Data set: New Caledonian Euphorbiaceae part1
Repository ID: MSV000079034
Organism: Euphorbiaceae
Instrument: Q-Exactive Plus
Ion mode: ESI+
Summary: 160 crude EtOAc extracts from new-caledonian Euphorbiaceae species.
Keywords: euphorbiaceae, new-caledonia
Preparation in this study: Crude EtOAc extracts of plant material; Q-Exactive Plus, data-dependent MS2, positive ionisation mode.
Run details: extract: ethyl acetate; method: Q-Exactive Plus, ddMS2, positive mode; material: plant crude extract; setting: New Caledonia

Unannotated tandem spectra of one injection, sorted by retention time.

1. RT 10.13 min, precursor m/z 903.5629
459.218(574)
460.224(399)
492.212(266)
503.250(318)
505.223(270)
519.241(999)
520.247(385)
531.241(908)
532.245(274)
533.257(710)
537.253(648)
547.234(425)
564.235(284)
565.244(899)
566.249(296)
581.240(272)
582.245(316)
591.262(521)
592.270(839)
593.242(350)
597.271(513)
625.265(447)

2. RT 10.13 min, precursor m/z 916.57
459.216(95)
475.210(144)
476.217(134)
503.248(122)
531.239(512)
532.243(336)
533.255(126)
535.233(155)
536.238(94)
548.241(139)
549.249(999)
550.253(475)
577.245(819)
578.247(436)
591.260(321)
592.264(253)
593.275(113)
608.264(278)
609.269(766)
610.274(417)
637.265(280)
638.272(150)

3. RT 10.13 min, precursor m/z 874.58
459.218(42)
460.221(124)
461.226(140)
462.233(86)
463.239(29)
492.253(22)
493.253(41)
494.260(33)
519.236(25)
520.242(54)
521.245(49)
522.251(25)
533.254(309)
534.258(847)
535.261(825)
536.264(195)
562.250(24)
592.267(53)
593.273(383)
594.278(999)
595.281(952)
596.284(249)

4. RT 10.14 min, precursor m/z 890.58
476.214(298)
477.218(315)
503.244(330)
504.248(739)
505.252(688)
516.248(291)
517.252(275)
522.263(389)
523.265(328)
531.239(297)
532.242(800)
533.246(819)
549.248(485)
550.253(999)
551.257(974)
552.261(398)
560.237(508)
561.240(510)
592.264(506)
593.266(516)
610.274(736)
611.277(888)

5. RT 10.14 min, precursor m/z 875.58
459.218(27)
460.222(88)
461.225(122)
462.231(102)
463.238(48)
493.252(23)
494.256(36)
520.238(37)
521.242(40)
522.251(37)
533.255(128)
534.258(480)
535.261(801)
536.264(529)
537.269(83)
562.254(23)
563.253(24)
593.273(166)
594.277(572)
595.281(999)
596.284(710)
597.290(141)

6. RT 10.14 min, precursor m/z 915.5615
459.216(74)
475.211(169)
476.218(107)
503.249(96)
531.240(516)
532.244(165)
533.258(71)
535.232(135)
548.242(145)
549.250(981)
550.253(242)
559.234(97)
577.245(999)
578.247(243)
591.260(350)
592.265(143)
607.256(75)
608.263(378)
609.270(803)
610.273(186)
637.265(335)
638.268(88)

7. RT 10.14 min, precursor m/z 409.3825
69.071(195)
81.070(564)
83.086(106)
95.086(999)
105.070(94)
107.086(190)
109.101(595)
119.086(98)
121.101(286)
123.117(366)
133.101(125)
135.117(248)
137.132(656)
147.117(113)
149.132(243)
161.133(155)
163.148(161)
175.148(93)
191.180(108)
203.179(108)
229.195(123)
409.387(98)

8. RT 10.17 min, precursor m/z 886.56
475.212(276)
477.225(125)
485.235(183)
502.238(107)
503.246(796)
515.246(291)
521.260(349)
531.240(878)
535.232(125)
536.242(138)
541.224(79)
547.235(334)
548.242(320)
549.251(999)
550.258(253)
559.235(528)
563.267(111)
577.245(136)
591.261(607)
607.256(126)
608.263(210)
609.272(892)

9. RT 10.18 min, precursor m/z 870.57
69.070(11)
459.218(162)
460.225(71)
461.233(33)
473.236(11)
491.247(21)
492.253(41)
505.221(26)
519.240(89)
520.245(29)
531.240(59)
532.246(44)
533.256(999)
534.258(23)
560.241(25)
561.248(14)
564.230(13)
565.283(18)
577.245(27)
591.260(28)
592.269(362)
593.277(987)

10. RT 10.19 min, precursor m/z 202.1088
68.050(25)
79.030(60)
93.045(51)
95.061(12)
114.956(13)
119.061(24)
120.056(159)
121.064(45)
134.072(45)
145.101(13)
161.082(999)
162.087(52)
175.098(13)
179.093(49)
202.109(119)

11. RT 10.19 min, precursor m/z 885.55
69.071(62)
475.207(135)
477.230(51)
487.212(62)
501.232(159)
502.232(49)
503.247(479)
519.242(121)
521.261(100)
529.227(49)
531.239(80)
534.228(91)
535.228(109)
546.227(67)
547.234(999)
548.239(205)
549.251(395)
575.231(81)
579.263(193)
606.247(53)
607.256(418)
608.263(241)

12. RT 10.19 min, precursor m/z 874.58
459.219(53)
460.223(122)
461.228(135)
462.234(64)
463.238(36)
492.253(26)
493.254(38)
494.259(32)
506.220(28)
520.243(48)
521.246(56)
522.252(23)
533.256(301)
534.259(876)
535.262(824)
536.265(188)
562.249(30)
592.269(52)
593.274(400)
594.279(994)
595.283(999)
596.285(248)

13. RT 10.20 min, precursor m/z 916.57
475.213(184)
476.217(169)
477.223(81)
503.243(109)
531.241(404)
532.243(180)
533.247(105)
535.235(155)
536.240(116)
548.241(166)
549.251(999)
550.253(500)
559.234(88)
577.246(752)
578.248(409)
591.260(243)
592.266(180)
608.263(361)
609.271(773)
610.276(415)
637.268(268)
638.272(162)

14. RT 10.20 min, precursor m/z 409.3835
69.071(150)
81.070(531)
83.086(104)
93.070(81)
95.086(999)
107.086(189)
109.101(543)
119.086(106)
121.101(263)
123.117(290)
133.101(134)
135.117(216)
137.132(681)
147.117(109)
149.132(231)
161.133(112)
163.148(117)
203.179(123)
217.195(89)
229.195(94)
271.242(79)
409.381(90)

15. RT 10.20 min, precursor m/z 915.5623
64.059(122)
69.071(69)
475.212(184)
476.216(134)
503.242(65)
531.239(408)
532.239(94)
533.251(74)
535.232(146)
548.242(141)
549.250(999)
550.252(215)
559.231(67)
577.244(896)
578.248(221)
591.261(262)
592.266(84)
608.262(319)
609.269(670)
610.274(175)
637.265(281)
659.360(78)

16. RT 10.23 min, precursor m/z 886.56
475.211(248)
476.214(81)
477.222(100)
485.234(134)
502.238(94)
503.245(663)
515.244(232)
521.259(290)
531.239(717)
535.230(120)
536.241(165)
547.234(391)
548.239(290)
549.250(999)
550.257(366)
559.234(412)
563.268(96)
577.245(117)
591.260(489)
607.255(137)
608.262(177)
609.270(859)

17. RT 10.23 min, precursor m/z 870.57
459.217(169)
460.225(74)
461.232(33)
473.235(11)
491.246(21)
492.252(42)
505.220(28)
517.218(11)
519.239(93)
520.244(30)
531.239(72)
532.245(53)
533.255(999)
534.258(26)
560.241(26)
561.247(14)
564.230(12)
565.284(17)
577.245(26)
591.260(35)
592.268(371)
593.276(963)

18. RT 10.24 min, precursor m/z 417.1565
51.069(10)
63.966(161)
98.097(197)
150.067(51)
151.075(127)
152.079(12)
161.130(11)
182.153(74)
191.106(46)
230.890(11)
236.008(35)
385.232(15)
389.173(14)
391.735(12)
402.185(36)
417.158(999)

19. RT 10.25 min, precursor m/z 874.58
69.070(29)
81.070(26)
165.090(29)
335.160(27)
459.220(46)
460.223(115)
461.226(140)
462.232(72)
493.253(45)
494.259(26)
520.239(47)
521.247(56)
533.254(329)
534.258(863)
535.261(831)
536.263(198)
579.250(30)
592.267(50)
593.273(402)
594.278(999)
595.281(973)
596.284(245)

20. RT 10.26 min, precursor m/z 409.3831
69.071(216)
81.070(555)
83.086(134)
95.086(999)
107.086(254)
109.102(827)
111.117(131)
119.086(120)
121.101(365)
123.117(404)
133.101(151)
135.117(314)
137.133(539)
147.117(173)
149.133(275)
161.133(176)
163.148(263)
175.148(122)
189.164(126)
191.179(197)
203.179(164)
217.195(157)

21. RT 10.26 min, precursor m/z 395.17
57.071(36)
69.071(29)
81.070(47)
93.070(16)
95.086(36)
96.081(23)
97.102(16)
98.097(999)
99.100(49)
105.070(20)
109.102(24)
131.086(17)
133.102(30)
145.101(41)
147.117(35)
159.117(46)
173.133(16)
182.154(160)
294.090(21)
311.117(500)
312.120(47)
395.175(32)

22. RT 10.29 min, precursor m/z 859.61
81.070(10)
95.086(18)
133.102(11)
295.169(10)
307.166(11)
319.224(538)
320.227(51)
333.203(24)
335.162(999)
336.165(126)
631.395(150)
632.401(47)

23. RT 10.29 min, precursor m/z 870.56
69.070(15)
459.217(188)
460.224(84)
461.232(37)
473.237(13)
491.244(21)
492.251(42)
503.243(11)
505.220(28)
519.238(104)
520.243(33)
531.239(82)
532.245(56)
533.254(999)
534.258(23)
560.240(28)
561.253(12)
565.284(18)
577.245(27)
591.258(42)
592.267(360)
593.275(953)

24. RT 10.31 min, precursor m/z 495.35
81.070(37)
101.071(43)
105.070(33)
226.893(130)
280.868(98)
285.815(154)
291.804(132)
308.806(186)
309.815(62)
317.209(192)
318.792(664)
319.794(97)
325.809(142)
326.816(53)
336.802(999)
337.804(114)
343.819(45)
359.815(52)
363.790(126)
381.800(166)
426.797(105)
495.346(181)

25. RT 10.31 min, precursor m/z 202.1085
68.050(14)
79.029(46)
93.045(56)
95.061(13)
95.086(14)
102.091(13)
109.101(11)
114.956(12)
119.060(41)
119.086(10)
120.056(188)
121.063(40)
133.101(13)
134.071(39)
145.101(29)
147.116(26)
159.117(30)
161.082(999)
162.087(56)
175.098(12)
179.092(63)
202.109(146)

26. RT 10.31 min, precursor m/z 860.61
81.070(10)
93.070(12)
95.086(23)
133.101(13)
165.091(26)
203.107(11)
307.164(10)
319.224(448)
320.228(106)
321.238(11)
335.161(999)
336.124(10)
336.165(265)
337.139(15)
631.395(118)
632.399(92)
633.403(13)

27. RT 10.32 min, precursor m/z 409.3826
64.062(145)
69.070(205)
81.070(485)
83.086(154)
95.086(999)
107.086(258)
109.101(806)
121.101(330)
123.117(420)
133.101(159)
135.117(288)
137.132(570)
147.116(128)
149.132(281)
161.132(173)
163.148(250)
177.163(147)
189.164(170)
191.179(192)
203.179(143)
217.195(131)
409.383(138)

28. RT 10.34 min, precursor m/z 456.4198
57.070(34)
60.045(142)
69.070(36)
71.086(37)
81.070(224)
85.102(26)
93.070(57)
95.086(65)
97.101(27)
105.070(33)
107.086(32)
109.101(40)
121.101(27)
123.117(29)
135.117(33)
147.117(30)
149.133(25)
161.132(29)
201.164(26)
397.382(29)
438.408(25)
456.420(999)

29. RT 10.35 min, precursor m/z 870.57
459.217(162)
460.224(75)
461.233(32)
473.236(13)
491.245(19)
492.251(46)
505.220(26)
519.238(86)
520.243(25)
531.239(62)
532.244(53)
533.255(999)
534.256(21)
560.242(24)
561.246(15)
564.231(12)
565.281(17)
575.264(12)
577.244(31)
591.259(34)
592.268(389)
593.276(946)

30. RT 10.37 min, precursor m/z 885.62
63.967(41)
63.971(49)
69.070(32)
81.070(35)
307.166(31)
317.209(744)
318.212(85)
333.203(28)
335.162(999)
336.164(127)
475.210(31)
501.227(36)
503.245(115)
531.237(32)
547.234(253)
548.239(43)
549.250(47)
579.256(41)
607.255(96)
608.264(44)
629.376(172)
630.380(38)

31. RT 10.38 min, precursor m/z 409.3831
64.061(222)
67.055(102)
69.070(145)
81.070(574)
83.086(112)
93.070(106)
95.086(999)
97.101(96)
107.086(236)
109.101(644)
119.086(99)
121.101(319)
123.117(362)
133.101(124)
135.117(270)
137.132(699)
147.116(132)
149.132(245)
161.132(130)
163.148(174)
177.164(104)
191.180(119)

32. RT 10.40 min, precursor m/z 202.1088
68.050(11)
79.030(51)
93.045(43)
95.061(28)
105.070(21)
119.061(22)
120.056(149)
121.063(31)
134.071(35)
145.101(31)
147.117(11)
159.117(13)
161.082(999)
162.086(63)
175.098(29)
179.093(53)
202.109(118)

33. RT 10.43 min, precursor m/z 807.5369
61.937(17)
95.086(18)
119.011(22)
150.912(22)
183.117(17)
221.134(18)
229.879(26)
241.160(22)
256.107(113)
263.141(40)
307.130(198)
323.132(19)
325.139(20)
351.120(999)
352.125(119)
369.130(101)
503.065(22)
535.340(38)
579.329(415)
580.332(70)
607.357(70)
737.503(17)

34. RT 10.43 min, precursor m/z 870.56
69.070(14)
459.217(183)
460.224(75)
461.230(41)
473.233(15)
491.245(19)
492.251(48)
505.219(27)
517.223(12)
519.238(107)
520.244(34)
531.239(79)
532.246(52)
533.255(999)
534.260(25)
560.239(26)
561.248(15)
565.281(16)
577.248(28)
591.258(42)
592.267(365)
593.275(884)

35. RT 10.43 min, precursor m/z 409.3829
64.059(221)
67.055(126)
69.070(149)
81.070(534)
83.086(141)
95.086(999)
107.086(244)
109.101(666)
111.117(97)
119.086(112)
121.101(217)
123.117(312)
133.102(111)
135.117(266)
137.133(615)
147.117(142)
149.132(238)
161.132(140)
163.148(169)
191.179(99)
203.179(150)
217.195(100)

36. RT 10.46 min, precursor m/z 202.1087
68.050(12)
79.029(60)
93.045(52)
95.061(33)
95.086(11)
114.957(12)
119.061(27)
120.056(152)
121.064(40)
134.071(35)
145.101(21)
159.117(12)
161.082(999)
162.086(68)
175.098(27)
179.093(62)
202.108(139)

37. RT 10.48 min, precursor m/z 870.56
69.071(16)
459.218(175)
460.224(76)
461.234(31)
473.233(11)
487.255(12)
491.244(20)
492.252(44)
505.219(22)
519.239(99)
520.244(31)
531.239(69)
532.246(47)
533.255(999)
534.259(25)
560.241(24)
565.281(22)
575.265(17)
577.246(28)
591.259(35)
592.268(360)
593.276(730)

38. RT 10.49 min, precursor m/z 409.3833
57.071(91)
67.055(116)
69.070(158)
81.070(471)
83.086(139)
93.070(131)
95.086(999)
107.086(244)
109.101(514)
121.102(215)
123.117(256)
133.101(154)
135.117(241)
137.133(666)
147.117(109)
149.132(180)
161.132(133)
163.148(142)
177.164(62)
189.163(111)
191.179(101)
203.179(57)

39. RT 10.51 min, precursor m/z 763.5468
81.070(16)
95.086(30)
105.070(12)
107.086(16)
133.101(12)
135.117(11)
167.070(12)
201.128(42)
225.125(26)
277.159(12)
295.170(27)
307.167(31)
317.151(29)
335.162(999)
336.165(108)
351.213(16)
535.339(170)
536.342(53)
545.359(11)
563.371(239)
564.373(40)
591.399(29)

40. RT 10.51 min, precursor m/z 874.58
335.162(29)
459.217(50)
460.222(160)
461.227(169)
462.234(90)
463.238(28)
492.246(41)
493.252(41)
494.254(29)
519.234(45)
520.244(65)
521.247(69)
533.255(350)
534.258(999)
535.261(968)
536.264(213)
578.251(30)
592.269(59)
593.273(372)
594.278(915)
595.282(834)
596.285(230)

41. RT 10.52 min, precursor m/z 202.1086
68.050(25)
79.029(49)
93.045(53)
95.061(22)
119.060(29)
120.056(139)
121.064(40)
134.072(41)
145.101(12)
159.117(24)
161.082(999)
162.086(69)
175.098(27)
179.093(77)
202.109(120)

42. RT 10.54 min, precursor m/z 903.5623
459.218(544)
460.225(447)
492.253(201)
503.249(399)
505.221(263)
519.242(999)
520.246(344)
521.253(244)
531.241(849)
532.250(274)
533.258(752)
537.251(532)
538.260(500)
547.232(436)
565.245(772)
566.248(185)
591.261(572)
592.269(912)
593.255(338)
597.272(421)
607.253(232)
625.265(533)

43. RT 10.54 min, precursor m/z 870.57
69.070(14)
459.218(162)
460.225(72)
461.233(33)
487.256(12)
491.245(21)
492.253(41)
505.220(24)
517.218(12)
519.240(85)
520.245(25)
531.241(54)
532.247(46)
533.256(999)
534.258(22)
560.242(22)
565.283(24)
575.266(15)
577.246(30)
591.261(25)
592.269(359)
593.277(606)

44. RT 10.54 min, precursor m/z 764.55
81.071(20)
95.086(34)
109.102(14)
119.086(16)
133.026(20)
201.128(66)
225.125(53)
229.810(15)
277.159(34)
295.170(33)
317.153(42)
335.162(999)
336.166(292)
337.168(14)
517.328(16)
535.340(312)
536.344(236)
537.347(33)
545.358(14)
563.372(265)
564.375(176)
565.385(14)

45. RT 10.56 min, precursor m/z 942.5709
459.217(673)
460.225(463)
475.212(201)
492.249(215)
503.242(175)
505.220(266)
519.240(683)
520.247(257)
531.239(778)
532.245(251)
533.256(890)
535.235(317)
547.232(411)
549.245(187)
579.220(339)
591.259(428)
592.267(999)
593.267(215)
607.254(192)
608.261(550)
685.377(246)
686.374(167)

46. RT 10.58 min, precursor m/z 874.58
459.217(56)
460.221(163)
461.226(177)
462.233(86)
463.238(34)
492.249(33)
493.253(44)
494.259(30)
519.235(30)
520.240(57)
521.245(58)
533.254(333)
534.257(999)
535.261(948)
536.263(230)
567.289(29)
579.249(26)
592.267(59)
593.272(374)
594.276(815)
595.281(690)
596.284(163)

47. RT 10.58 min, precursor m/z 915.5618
69.070(62)
459.217(78)
475.211(116)
476.217(85)
503.247(96)
521.251(55)
531.239(437)
532.243(128)
533.256(92)
535.233(107)
548.241(125)
549.249(999)
550.252(240)
577.244(615)
578.247(143)
591.259(307)
592.265(138)
608.262(232)
609.270(622)
610.274(144)
637.265(231)
638.269(59)

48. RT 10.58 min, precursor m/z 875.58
69.070(35)
459.220(35)
460.221(115)
461.225(162)
462.229(122)
463.235(53)
493.255(40)
494.258(42)
520.238(41)
521.243(63)
522.250(48)
533.254(194)
534.257(709)
535.260(999)
536.264(781)
537.266(120)
567.296(29)
593.271(156)
594.276(562)
595.280(850)
596.284(560)
597.286(94)

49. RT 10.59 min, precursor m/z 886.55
459.218(149)
475.210(386)
476.216(155)
477.226(145)
519.243(168)
520.246(112)
531.238(231)
533.256(820)
534.261(433)
535.229(377)
547.233(791)
548.238(487)
549.249(999)
550.254(179)
575.226(139)
579.223(110)
591.262(131)
593.237(131)
606.284(171)
607.291(665)
608.264(876)
609.268(314)

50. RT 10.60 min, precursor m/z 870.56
69.070(13)
459.217(157)
460.223(62)
461.232(31)
487.257(12)
491.244(22)
492.251(39)
505.219(22)
519.238(83)
520.243(26)
531.239(54)
532.245(44)
533.254(999)
534.256(19)
547.268(13)
560.240(24)
565.281(23)
575.264(15)
577.244(29)
591.259(26)
592.267(349)
593.275(592)

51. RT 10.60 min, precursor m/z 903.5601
253.134(173)
267.149(185)
459.218(718)
460.223(494)
492.249(208)
503.248(216)
505.221(230)
519.240(955)
520.245(374)
531.239(999)
532.244(380)
533.256(888)
537.254(491)
547.233(301)
565.243(703)
581.242(297)
582.244(193)
591.260(628)
592.268(958)
593.249(390)
597.270(504)
625.266(475)

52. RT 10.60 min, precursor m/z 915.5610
69.070(76)
459.217(96)
475.210(119)
476.217(153)
477.223(93)
531.238(448)
532.242(224)
533.253(128)
535.233(103)
536.237(82)
548.242(114)
549.249(999)
550.252(510)
577.243(538)
578.247(340)
591.260(298)
592.263(182)
608.261(238)
609.268(654)
610.272(325)
637.264(217)
638.266(151)

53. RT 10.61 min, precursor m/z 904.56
459.218(606)
460.223(565)
461.229(253)
492.248(226)
505.219(247)
519.238(713)
520.243(491)
531.238(712)
532.243(587)
533.255(835)
534.261(388)
537.249(426)
538.255(330)
547.231(320)
565.242(455)
566.246(224)
591.261(328)
592.266(999)
593.268(663)
597.272(323)
625.267(397)
626.268(238)

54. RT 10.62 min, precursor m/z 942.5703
459.218(659)
460.225(345)
475.210(271)
492.252(231)
505.222(252)
519.241(832)
520.246(330)
531.239(907)
532.245(342)
533.256(893)
534.262(193)
535.233(275)
547.233(296)
549.251(226)
575.226(150)
579.223(401)
591.261(422)
592.268(999)
593.271(273)
607.256(200)
608.263(488)
609.265(166)

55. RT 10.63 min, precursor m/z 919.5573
475.212(296)
476.215(174)
477.224(150)
491.249(113)
518.234(148)
519.237(204)
521.222(113)
535.233(459)
536.237(123)
547.235(406)
548.242(240)
549.251(717)
550.255(190)
565.247(138)
575.230(139)
579.264(237)
580.268(135)
581.240(236)
593.240(162)
607.256(620)
608.264(999)
609.268(222)

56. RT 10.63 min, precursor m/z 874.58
69.070(28)
459.219(60)
460.222(174)
461.227(164)
462.233(79)
463.240(35)
492.250(31)
493.256(52)
520.244(54)
521.247(60)
522.250(29)
533.255(351)
534.259(999)
535.262(963)
536.265(227)
566.291(28)
567.288(29)
592.268(67)
593.274(395)
594.278(824)
595.282(711)
596.285(171)

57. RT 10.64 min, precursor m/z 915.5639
69.071(72)
459.217(68)
475.212(120)
476.219(109)
477.224(45)
503.251(61)
531.240(350)
532.245(110)
533.258(79)
535.235(103)
548.243(111)
549.251(999)
550.254(218)
577.246(612)
578.250(150)
591.262(278)
592.267(116)
608.264(220)
609.272(608)
610.274(124)
637.266(234)
638.267(57)

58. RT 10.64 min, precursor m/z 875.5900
69.070(34)
459.217(36)
460.222(121)
461.226(174)
462.231(119)
463.238(62)
493.254(43)
494.256(35)
520.244(36)
521.245(47)
522.251(50)
533.256(155)
534.259(657)
535.262(999)
536.265(698)
537.268(110)
579.253(28)
593.273(162)
594.278(517)
595.282(788)
596.285(543)
597.289(106)

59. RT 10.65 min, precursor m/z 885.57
69.071(48)
459.219(119)
460.227(71)
461.236(59)
475.208(106)
501.232(64)
503.256(60)
519.244(98)
531.242(75)
532.248(63)
533.256(999)
534.261(254)
535.265(109)
546.228(77)
547.234(598)
548.239(172)
549.251(276)
575.231(61)
593.238(58)
606.286(236)
607.293(841)
608.270(313)

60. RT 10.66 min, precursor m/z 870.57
69.070(15)
459.218(163)
460.225(71)
461.233(33)
491.246(22)
492.252(40)
505.219(22)
517.225(11)
519.239(84)
520.245(26)
531.240(54)
532.246(46)
533.255(999)
534.258(21)
547.271(12)
560.242(23)
565.283(24)
575.266(16)
577.245(27)
591.260(27)
592.268(354)
593.276(595)

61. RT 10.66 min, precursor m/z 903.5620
459.218(599)
460.224(477)
492.260(247)
503.250(219)
505.221(254)
519.242(823)
520.250(353)
531.240(972)
532.249(319)
533.257(710)
534.254(183)
537.252(450)
538.251(180)
547.234(274)
565.242(517)
581.239(234)
582.245(170)
591.263(567)
592.269(999)
593.248(391)
597.270(431)
625.265(457)

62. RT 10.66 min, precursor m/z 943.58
459.218(675)
460.223(651)
461.231(214)
475.212(245)
476.217(194)
492.253(197)
519.241(732)
520.245(571)
531.241(890)
532.244(659)
533.256(858)
534.262(500)
535.232(335)
547.236(352)
548.235(222)
549.250(287)
579.224(328)
591.263(458)
592.268(999)
593.272(646)
608.263(463)
609.267(399)

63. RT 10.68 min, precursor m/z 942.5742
459.220(641)
460.225(409)
475.210(233)
492.255(257)
505.223(186)
519.242(766)
520.248(323)
531.242(950)
532.245(331)
533.259(809)
534.256(152)
535.234(297)
547.233(361)
549.255(185)
575.229(150)
579.225(303)
591.263(448)
592.269(999)
593.275(255)
607.257(210)
608.264(456)
609.264(155)
